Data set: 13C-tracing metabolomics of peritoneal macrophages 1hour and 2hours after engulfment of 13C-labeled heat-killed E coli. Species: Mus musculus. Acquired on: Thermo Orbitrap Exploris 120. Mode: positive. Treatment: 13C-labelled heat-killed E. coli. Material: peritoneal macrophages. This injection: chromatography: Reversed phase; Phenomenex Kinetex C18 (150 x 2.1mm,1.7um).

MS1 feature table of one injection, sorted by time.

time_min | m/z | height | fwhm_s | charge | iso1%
2.30 | 570.356 | 6.1e4 | 4 | - | -
2.30 | 776.639 | 5.6e4 | 1 | - | -
2.30 | 741.054 | 5.5e4 | 4 | - | -
2.30 | 530.324 | 5.8e5 | 2 | 1 | 27
2.30 | 288.199 | 2.7e5 | 2 | - | -
2.30 | 770.061 | 1.4e5 | 11 | 1 | 32
2.30 | 738.637 | 1.3e5 | 21 | - | -
2.30 | 552.306 | 1.2e5 | 3 | - | -
2.30 | 204.138 | 1.0e5 | 2 | - | -
2.30 | 736.630 | 7.4e4 | 12 | - | -
2.30 | 779.578 | 6.6e4 | 8 | - | -
2.30 | 672.411 | 6.2e4 | 1 | - | -
2.30 | 467.102 | 5.5e4 | 2 | - | -
2.31 | 300.290 | 1.4e5 | 3 | - | -
2.31 | 84.064 | 1.0e5 | 15 | - | -
2.31 | 541.906 | 5.4e4 | 3 | - | -
2.31 | 709.515 | 1.9e5 | 19 | - | -
2.31 | 454.389 | 1.7e5 | 2 | 1 | 23
2.31 | 858.599 | 7.9e4 | 31 | - | -
2.31 | 796.077 | 6.7e4 | 4 | - | -
2.31 | 143.959 | 5.9e4 | 5 | - | -
2.32 | 739.640 | 1.8e5 | 21 | - | -
2.32 | 706.539 | 1.7e5 | 32 | - | -
2.32 | 747.513 | 1.2e5 | 16 | - | -
2.32 | 559.881 | 6.5e4 | 1 | - | -
2.32 | 853.556 | 6.1e4 | 9 | - | -
2.32 | 554.371 | 4.6e5 | 3 | 2 | 56
2.32 | 298.274 | 4.5e5 | 5 | 1 | 18
2.32 | 342.337 | 3.4e5 | 5 | 1 | 19
2.32 | 365.136 | 3.2e5 | 2 | 1 | 19
2.32 | 162.104 | 3.0e5 | 2 | - | -
2.32 | 563.432 | 2.0e5 | 2 | 2 | 44
2.32 | 328.321 | 9.1e4 | 3 | - | -
2.32 | 205.017 | 6.6e4 | 16 | - | -
2.32 | 176.106 | 5.9e4 | 2 | - | -
2.32 | 335.219 | 5.7e4 | 2 | - | -
2.32 | 163.075 | 5.5e4 | 1 | - | -
2.33 | 282.279 | 4.4e5 | 4 | 1 | 18
2.33 | 540.903 | 2.3e5 | 2 | 2 | 51
2.33 | 209.154 | 1.7e5 | 2 | - | -
